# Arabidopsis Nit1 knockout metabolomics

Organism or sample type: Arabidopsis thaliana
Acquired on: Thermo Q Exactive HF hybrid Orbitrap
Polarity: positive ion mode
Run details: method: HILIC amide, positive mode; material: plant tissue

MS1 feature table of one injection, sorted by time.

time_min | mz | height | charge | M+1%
8.65 | 268.0853 | 2.1e6 | - | -
8.65 | 144.0658 | 1.5e6 | - | -
8.65 | 308.0803 | 9.0e5 | - | -
8.65 | 385.1293 | 7.0e6 | - | -
8.66 | 240.0904 | 2.2e6 | - | -
8.66 | 163.0714 | 1.3e6 | - | -
8.66 | 148.5568 | 1.7e6 | - | -
8.66 | 150.0731 | 1.6e6 | - | -
8.66 | 145.8855 | 1.5e6 | - | -
8.66 | 280.1143 | 1.2e6 | - | -
8.67 | 133.0684 | 5.8e6 | - | -
8.67 | 145.8832 | 2.6e6 | - | -
8.67 | 150.2854 | 2.6e6 | - | -
8.67 | 85.0285 | 2.5e6 | - | -
8.67 | 87.0634 | 2.1e6 | - | -
8.67 | 147.5656 | 1.8e6 | - | -
8.67 | 153.0919 | 1.6e6 | - | -
8.67 | 279.1013 | 1.5e6 | - | -
8.67 | 105.0740 | 1.4e6 | - | -
8.67 | 594.4005 | 9.4e5 | - | -
8.68 | 149.0577 | 7.7e6 | - | -
8.68 | 131.0341 | 4.7e6 | - | -
8.68 | 150.2875 | 2.5e6 | - | -
8.68 | 490.1770 | 1.8e6 | - | -
8.68 | 232.1199 | 1.1e6 | - | -
8.68 | 218.1139 | 5.0e6 | - | -
8.68 | 323.1937 | 2.4e6 | - | -
8.68 | 131.0472 | 1.8e6 | - | -
8.68 | 425.2037 | 1.4e6 | - | -
8.68 | 293.1171 | 1.2e6 | - | -
8.68 | 170.0425 | 1.2e6 | - | -
8.68 | 361.1838 | 1.1e6 | - | -
8.70 | 118.0653 | 2.1e6 | - | -
8.70 | 116.0708 | 7.3e6 | - | -
8.70 | 172.1447 | 3.3e6 | - | -
8.70 | 217.1298 | 1.6e6 | - | -
8.70 | 71.5215 | 1.1e6 | - | -
8.71 | 148.0796 | 4.0e6 | - | -
8.71 | 201.1600 | 2.5e6 | - | -
8.71 | 368.7341 | 2.3e6 | 2 | 39
8.71 | 130.0976 | 1.8e6 | - | -
8.72 | 177.1003 | 5.7e6 | 1 | 6
8.72 | 280.0853 | 5.0e6 | - | -
8.72 | 214.0593 | 4.9e6 | - | -
8.72 | 321.1773 | 4.1e6 | 1 | 14
8.72 | 115.0868 | 3.4e6 | - | -
8.72 | 70.0653 | 3.4e6 | - | -
8.72 | 114.0552 | 2.7e6 | - | -
8.72 | 133.0973 | 2.4e6 | - | -
8.72 | 218.0664 | 1.5e6 | - | -
8.72 | 142.0977 | 1.4e6 | - | -
8.72 | 160.0740 | 1.3e6 | - | -
8.72 | 198.0851 | 6.0e6 | - | -
8.72 | 158.0928 | 1.3e6 | - | -
8.72 | 185.1650 | 1.2e6 | - | -
8.72 | 373.1816 | 1.1e6 | - | -
8.72 | 128.0708 | 9.4e5 | - | -
8.73 | 232.2023 | 3.2e6 | - | -
8.74 | 288.2034 | 2.4e6 | - | -
8.74 | 100.0758 | 8.2e6 | 1 | 6
8.74 | 291.1303 | 2.9e6 | - | -
8.74 | 315.1015 | 2.7e6 | - | -
8.74 | 118.0864 | 2.5e6 | - | -
8.74 | 250.0925 | 2.0e6 | - | -
8.74 | 74.0602 | 1.8e6 | - | -
8.74 | 456.1634 | 1.6e6 | - | -
8.74 | 261.1562 | 1.5e6 | - | -
8.74 | 76.0394 | 1.4e6 | - | -
8.74 | 441.1556 | 1.3e6 | - | -
8.74 | 215.1505 | 1.2e6 | - | -
8.74 | 177.0872 | 1.0e6 | - | -
8.74 | 98.0602 | 9.2e5 | - | -
8.75 | 391.1593 | 2.0e6 | - | -
8.75 | 230.1141 | 1.1e6 | - | -
8.76 | 171.1494 | 3.8e6 | 1 | 11
8.76 | 202.1666 | 1.7e6 | - | -
8.77 | 198.0972 | 2.9e6 | - | -
8.77 | 189.1733 | 1.6e6 | - | -
8.77 | 264.1082 | 5.0e6 | 1 | 12
8.77 | 277.1399 | 4.7e6 | 1 | 15
8.77 | 301.1697 | 3.6e6 | 1 | 19
8.77 | 431.1196 | 3.5e6 | 1 | 12
8.77 | 244.2024 | 2.1e6 | - | -
8.77 | 198.0528 | 1.8e6 | - | -
8.77 | 238.0924 | 1.7e6 | - | -
8.77 | 322.1073 | 1.5e6 | - | -
8.77 | 238.0454 | 1.3e6 | - | -
8.77 | 371.1817 | 1.2e6 | - | -
8.77 | 254.0193 | 1.0e6 | - | -
8.78 | 234.0976 | 7.4e6 | 1 | 9
8.78 | 88.0758 | 5.1e6 | - | -
8.78 | 337.1610 | 4.9e6 | 1 | 15
8.78 | 344.1392 | 3.8e6 | 1 | 15
8.78 | 277.1875 | 2.9e6 | 1 | 11
8.78 | 333.1773 | 2.2e6 | - | -
8.78 | 296.1344 | 1.9e6 | - | -
8.78 | 256.1296 | 1.8e6 | - | -
8.78 | 291.1191 | 1.7e6 | - | -
8.78 | 279.1688 | 1.6e6 | 2 | 26
8.78 | 124.0871 | 1.5e6 | - | -
8.78 | 219.0978 | 1.3e6 | - | -
8.78 | 308.1454 | 9.7e5 | - | -
8.78 | 221.1135 | 7.3e6 | 1 | 9
8.78 | 74.0966 | 2.0e6 | - | -
8.79 | 84.0446 | 7.9e6 | - | -
8.79 | 428.0985 | 1.4e6 | - | -
8.79 | 262.0926 | 1.1e6 | - | -
8.79 | 230.1866 | 9.5e5 | - | -
8.80 | 321.1298 | 1.8e6 | - | -
8.80 | 172.0718 | 1.2e6 | - | -
8.80 | 507.1017 | 1.1e6 | - | -
8.80 | 243.0636 | 1.0e6 | - | -
8.81 | 72.0809 | 3.8e6 | - | -
8.81 | 246.0612 | 2.8e6 | - | -
8.81 | 360.1505 | 4.4e6 | 1 | 13
8.81 | 286.1136 | 1.2e6 | - | -
8.81 | 288.1295 | 9.8e5 | - | -
8.82 | 615.2420 | 3.8e6 | - | -
8.82 | 132.9824 | 2.4e6 | - | -
8.82 | 145.0498 | 1.1e6 | - | -
8.82 | 297.2281 | 3.7e6 | - | -
8.82 | 189.1733 | 1.7e6 | - | -
8.82 | 476.3072 | 1.2e6 | - | -
8.82 | 73.0637 | 1.1e6 | - | -
8.83 | 60.0559 | 8.0e6 | - | -
8.83 | 178.0357 | 7.0e6 | - | -
8.83 | 66.0684 | 5.6e6 | - | -
8.84 | 132.9841 | 3.8e6 | - | -
8.84 | 129.3130 | 3.6e6 | - | -
8.84 | 131.5441 | 3.2e6 | - | -
8.84 | 261.2516 | 2.8e6 | - | -
8.84 | 524.5083 | 2.4e6 | - | -
8.84 | 524.5355 | 2.4e6 | - | -
8.84 | 115.0997 | 2.2e6 | - | -
8.84 | 97.0762 | 4.9e6 | - | -
8.84 | 131.5425 | 3.4e6 | - | -
8.84 | 130.7180 | 3.4e6 | - | -
8.84 | 433.2653 | 1.9e6 | - | -
8.84 | 130.3188 | 1.0e6 | - | -
8.85 | 173.0212 | 4.0e6 | - | -
8.85 | 98.9844 | 2.2e6 | - | -
8.86 | 333.2727 | 2.3e6 | - | -
8.86 | 263.0336 | 9.9e5 | - | -
8.87 | 130.7163 | 2.9e6 | - | -
8.88 | 162.0763 | 5.7e6 | - | -
8.88 | 129.3146 | 2.4e6 | - | -
8.88 | 180.0325 | 1.0e6 | - | -
8.89 | 180.0869 | 5.4e6 | 1 | 6
8.89 | 524.5216 | 2.9e6 | - | -
8.89 | 217.0822 | 1.1e6 | - | -
8.89 | 348.0709 | 5.0e6 | 1 | 13
8.89 | 248.2084 | 1.4e6 | - | -
8.90 | 146.1653 | 2.1e6 | - | -
8.91 | 287.1354 | 2.2e6 | - | -
8.92 | 301.1147 | 3.8e6 | 1 | 15
8.92 | 151.6256 | 1.7e6 | - | -
8.92 | 204.1477 | 1.1e6 | - | -
8.92 | 88.0758 | 4.8e6 | - | -
8.92 | 187.1444 | 1.8e6 | - | -
8.93 | 172.0718 | 9.6e5 | - | -
8.94 | 161.1398 | 7.6e6 | 1 | 8
8.94 | 252.1080 | 5.6e6 | 1 | 11
8.94 | 170.0926 | 4.9e6 | 1 | 6
8.94 | 353.1559 | 4.2e6 | 1 | 12
8.94 | 286.1135 | 2.9e6 | - | -
8.94 | 282.1186 | 2.8e6 | - | -
8.94 | 168.9898 | 2.8e6 | - | -
8.94 | 615.1755 | 2.3e6 | 1 | 20
8.94 | 296.1344 | 2.3e6 | - | -
8.94 | 198.0891 | 2.2e6 | - | -
8.94 | 330.0735 | 2.2e6 | 1 | 16
8.94 | 77.0211 | 1.6e6 | - | -
8.94 | 296.0978 | 1.6e6 | - | -
8.94 | 234.0976 | 1.4e6 | - | -
8.94 | 77.0225 | 1.1e6 | - | -
8.94 | 179.0487 | 9.9e5 | - | -
8.94 | 346.0477 | 9.2e5 | - | -
8.94 | 244.2023 | 9.1e5 | - | -
8.95 | 338.1087 | 1.8e6 | - | -
8.95 | 176.1032 | 1.6e6 | - | -
8.96 | 218.1139 | 1.2e6 | - | -
8.96 | 288.0654 | 1.1e6 | - | -
8.96 | 150.9793 | 9.2e5 | - | -
8.97 | 100.0758 | 7.2e6 | - | -
8.97 | 174.1603 | 5.4e6 | 1 | 8
8.97 | 251.0699 | 4.4e6 | 1 | 9
8.97 | 106.0500 | 2.9e6 | - | -
8.98 | 205.0822 | 8.2e6 | 1 | 8
8.98 | 231.0979 | 7.5e6 | 1 | 10
8.98 | 170.0578 | 6.7e6 | 1 | 4
8.98 | 88.0758 | 4.8e6 | - | -
8.98 | 273.1084 | 3.6e6 | - | -
8.98 | 84.0445 | 2.9e6 | - | -
8.98 | 325.0435 | 2.8e6 | 1 | 11
8.98 | 309.1128 | 2.1e6 | - | -
8.98 | 256.1296 | 2.0e6 | - | -
8.98 | 238.0750 | 1.1e6 | - | -
8.98 | 288.2287 | 1.1e6 | - | -
8.99 | 156.0422 | 1.9e6 | - | -
8.99 | 238.0922 | 9.5e5 | - | -
8.99 | 746.2358 | 9.2e5 | - | -
9.00 | 219.1706 | 3.8e6 | 1 | 12
9.00 | 258.1452 | 1.9e6 | 1 | 18
9.00 | 266.0750 | 1.1e6 | - | -
9.01 | 100.0758 | 7.0e6 | - | -
9.01 | 193.1318 | 5.4e6 | 2 | 23
9.02 | 61.0219 | 1.3e6 | - | -
9.02 | 245.0901 | 1.1e6 | - | -
9.02 | 216.0956 | 1.0e6 | - | -
9.02 | 199.1317 | 9.1e5 | - | -
9.02 | 187.0713 | 4.0e6 | - | -
9.02 | 188.1508 | 3.9e6 | - | -
9.02 | 339.1086 | 3.2e6 | - | -
9.03 | 206.1522 | 7.2e6 | 2 | 26
9.04 | 353.1242 | 4.9e6 | - | -
9.04 | 206.0553 | 2.1e6 | - | -
9.04 | 184.1203 | 1.9e6 | - | -
9.04 | 222.0294 | 1.6e6 | - | -
9.05 | 492.1958 | 6.6e6 | 1 | 21
9.05 | 550.2059 | 2.8e6 | 1 | 10
9.05 | 371.2421 | 1.9e6 | - | -
9.05 | 91.7829 | 1.9e6 | - | -
9.05 | 189.1599 | 9.7e5 | - | -
9.05 | 116.0340 | 3.0e6 | - | -
9.05 | 91.7848 | 1.1e6 | - | -
9.06 | 181.0594 | 1.8e6 | - | -
9.06 | 187.1636 | 1.7e6 | - | -
9.07 | 125.0000 | 6.2e6 | - | -
9.07 | 233.1611 | 5.6e6 | 1 | 13
9.07 | 304.1509 | 1.7e6 | - | -
9.07 | 104.1071 | 1.5e6 | - | -
9.07 | 189.1733 | 1.3e6 | - | -
9.07 | 273.0642 | 1.0e6 | - | -
9.07 | 91.0583 | 4.6e6 | - | -
9.07 | 136.0574 | 2.8e6 | - | -
9.07 | 119.0532 | 2.7e6 | - | -
9.07 | 184.7612 | 2.1e6 | - | -
9.07 | 181.0618 | 2.0e6 | - | -
9.07 | 183.3897 | 2.0e6 | - | -
9.07 | 86.0965 | 2.0e6 | - | -
9.07 | 296.1610 | 1.8e6 | - | -
9.07 | 175.1190 | 1.1e6 | - | -
9.08 | 185.0709 | 5.8e6 | - | -
9.08 | 187.1611 | 2.0e6 | - | -
9.08 | 184.7638 | 1.4e6 | - | -
9.08 | 183.3871 | 1.4e6 | - | -
9.08 | 70.0289 | 1.3e6 | - | -
9.09 | 260.1973 | 3.3e6 | - | -
9.09 | 233.6549 | 1.2e6 | - | -
9.10 | 369.2501 | 8.3e6 | 1 | 25
9.10 | 72.0809 | 5.5e6 | - | -
9.10 | 60.0559 | 1.9e6 | - | -
9.10 | 66.0684 | 1.5e6 | - | -
9.10 | 97.0762 | 1.4e6 | - | -
9.10 | 129.3137 | 1.2e6 | - | -
9.10 | 132.9825 | 9.8e5 | - | -
9.11 | 238.0382 | 7.6e6 | 1 | 10
9.11 | 180.0869 | 1.7e6 | - | -
9.11 | 225.0871 | 1.5e6 | - | -
9.11 | 359.2285 | 1.5e6 | - | -
9.11 | 208.0608 | 1.0e6 | - | -
9.11 | 163.0715 | 1.6e6 | - | -
9.12 | 98.9843 | 7.8e6 | - | -
9.12 | 77.2806 | 6.9e6 | - | -
9.12 | 300.1195 | 6.2e6 | 1 | 16
9.12 | 172.1208 | 4.7e6 | 2 | 20
9.12 | 77.2820 | 4.3e6 | - | -
9.12 | 343.2343 | 3.9e6 | 1 | 14
9.12 | 261.0545 | 2.7e6 | - | -
9.12 | 174.1602 | 1.0e6 | - | -
9.13 | 161.1399 | 1.1e6 | - | -
9.13 | 222.0611 | 9.4e5 | - | -
9.14 | 142.0266 | 5.4e6 | - | -
9.14 | 130.0864 | 2.5e6 | - | -
9.14 | 309.0965 | 1.1e6 | - | -
9.14 | 358.2106 | 9.1e5 | - | -
9.15 | 219.0978 | 2.0e6 | - | -
9.15 | 324.1292 | 1.9e6 | - | -
9.15 | 118.0652 | 1.9e6 | - | -
9.15 | 337.1611 | 1.8e6 | - | -
9.15 | 270.1003 | 1.3e6 | - | -
9.15 | 188.1509 | 1.2e6 | - | -
9.15 | 258.1562 | 1.1e6 | - | -
9.15 | 221.0853 | 9.2e5 | - | -
9.15 | 252.1080 | 4.6e6 | - | -
9.15 | 360.1506 | 1.9e6 | - | -
9.16 | 321.1296 | 5.7e6 | 1 | 13
9.16 | 276.1193 | 3.0e6 | - | -
9.17 | 130.0864 | 7.6e6 | 1 | 9
9.17 | 190.1575 | 5.5e6 | - | -
9.17 | 84.0809 | 2.7e6 | - | -
9.17 | 233.1611 | 1.6e6 | - | -
9.17 | 186.0225 | 1.0e6 | - | -
9.17 | 192.3771 | 9.3e5 | - | -
9.18 | 184.0281 | 2.0e6 | - | -
9.18 | 266.0875 | 1.7e6 | - | -
9.19 | 124.0960 | 1.7e6 | - | -
9.19 | 128.0708 | 6.3e6 | 1 | 3
9.19 | 189.1520 | 2.4e6 | - | -
9.19 | 244.1661 | 1.1e6 | - | -
9.20 | 238.0924 | 7.0e6 | 1 | 8
9.20 | 259.0928 | 5.0e6 | - | -
9.20 | 434.1874 | 4.5e6 | 1 | 15
9.20 | 184.0654 | 1.7e6 | - | -
9.20 | 395.1300 | 1.3e6 | - | -
9.20 | 235.0929 | 1.2e6 | - | -
9.20 | 360.0706 | 1.1e6 | - | -
9.20 | 248.0767 | 1.0e6 | - | -
9.21 | 191.1505 | 9.9e5 | - | -
9.21 | 439.1427 | 9.3e5 | - | -
9.22 | 256.0854 | 6.1e6 | 1 | 8
9.22 | 177.0872 | 3.1e6 | - | -
9.22 | 232.0818 | 1.9e6 | - | -
9.22 | 417.1608 | 1.5e6 | - | -
9.22 | 173.1399 | 1.3e6 | - | -
9.22 | 492.1929 | 9.9e5 | - | -
9.22 | 132.0479 | 9.5e5 | - | -
9.22 | 249.1084 | 9.2e5 | - | -
9.23 | 270.1077 | 1.0e6 | - | -
9.24 | 260.1720 | 1.8e6 | - | -
9.24 | 89.1074 | 8.0e6 | 1 | 5
9.25 | 522.2038 | 1.1e6 | 1 | 28
9.25 | 247.1402 | 9.1e5 | - | -
9.26 | 88.0758 | 4.9e6 | - | -
9.27 | 275.1353 | 7.1e6 | 1 | 11
9.27 | 118.0864 | 3.2e6 | - | -
9.28 | 130.0501 | 7.3e6 | - | -
9.28 | 204.0869 | 6.9e6 | 1 | 9
9.28 | 263.1717 | 6.1e6 | 1 | 11
9.28 | 293.0983 | 5.9e6 | 1 | 9
9.28 | 263.0878 | 4.8e6 | 1 | 11
9.28 | 364.1176 | 4.5e6 | 1 | 11
9.28 | 367.1399 | 3.5e6 | 1 | 11
9.28 | 77.5266 | 2.8e6 | - | -
9.28 | 431.2618 | 2.1e6 | - | -
9.28 | 77.5281 | 1.9e6 | - | -
9.28 | 184.0835 | 1.8e6 | - | -
9.28 | 256.1295 | 1.6e6 | - | -
9.28 | 470.1445 | 1.6e6 | - | -
9.28 | 282.1186 | 1.5e6 | - | -
9.28 | 274.0923 | 1.2e6 | - | -
9.28 | 302.1352 | 1.0e6 | - | -
9.28 | 198.0891 | 9.4e5 | - | -
9.28 | 381.1508 | 9.2e5 | - | -
9.28 | 307.0963 | 7.2e6 | 1 | 13
9.28 | 88.0758 | 4.6e6 | 1 | 5
9.28 | 295.0600 | 2.6e6 | - | -
9.29 | 465.2438 | 1.1e6 | 2 | 46
9.30 | 118.0864 | 3.3e6 | - | -
9.30 | 84.0445 | 3.2e6 | - | -
9.30 | 296.0299 | 1.7e6 | - | -
9.30 | 90.0551 | 1.2e6 | - | -
9.31 | 88.0758 | 4.4e6 | 1 | 6
9.31 | 111.0554 | 1.0e6 | - | -
9.31 | 165.0737 | 2.5e6 | - | -
9.32 | 103.0584 | 6.7e6 | 1 | 9
9.32 | 157.0745 | 1.9e6 | 1 | 8
9.32 | 347.1405 | 1.5e6 | - | -
9.33 | 74.0602 | 2.9e6 | - | -
9.33 | 74.0238 | 1.3e6 | - | -
9.33 | 100.0758 | 7.9e6 | - | -
9.35 | 88.0758 | 4.9e6 | - | -
9.35 | 302.0639 | 1.6e6 | - | -
9.35 | 284.0532 | 1.2e6 | - | -
9.36 | 170.0926 | 8.2e6 | 1 | 8
9.36 | 259.1292 | 2.9e6 | 1 | 14
9.37 | 406.1462 | 2.6e6 | - | -
9.37 | 365.1058 | 2.5e6 | - | -
9.37 | 388.1816 | 1.6e6 | - | -
9.37 | 420.1632 | 1.2e6 | - | -
9.37 | 476.1613 | 1.2e6 | - | -
9.38 | 342.1400 | 5.5e6 | 1 | 17
9.38 | 277.1511 | 3.8e6 | - | -
9.38 | 263.0878 | 2.7e6 | - | -
9.38 | 217.1186 | 2.5e6 | - | -
9.38 | 261.1197 | 1.8e6 | - | -
9.38 | 181.0708 | 1.5e6 | - | -
9.38 | 128.0708 | 9.3e5 | - | -
9.39 | 100.0758 | 6.8e6 | - | -
9.39 | 307.1980 | 3.7e6 | 1 | 10
9.39 | 248.1973 | 1.1e6 | - | -
9.40 | 116.0708 | 7.3e6 | - | -
9.40 | 235.1847 | 2.1e6 | - | -
9.40 | 172.3216 | 1.9e6 | - | -
9.40 | 177.9852 | 1.8e6 | - | -
9.40 | 373.2449 | 1.7e6 | - | -
9.40 | 187.1262 | 1.4e6 | - | -
9.41 | 157.1084 | 1.2e6 | - | -
9.42 | 130.0977 | 7.5e6 | 1 | 4
9.42 | 158.0925 | 5.4e6 | 1 | 10
9.42 | 523.3431 | 3.6e6 | 1 | 17
9.42 | 197.1014 | 1.1e6 | - | -
9.43 | 70.0655 | 3.1e6 | - | -
9.43 | 114.1028 | 1.9e6 | - | -
9.43 | 205.1300 | 1.9e6 | - | -
9.43 | 191.0664 | 1.1e6 | - | -
9.43 | 112.0871 | 1.2e6 | - | -
9.43 | 261.0376 | 1.0e6 | - | -
9.44 | 243.0268 | 5.4e6 | - | -
9.44 | 207.0055 | 1.8e6 | - | -
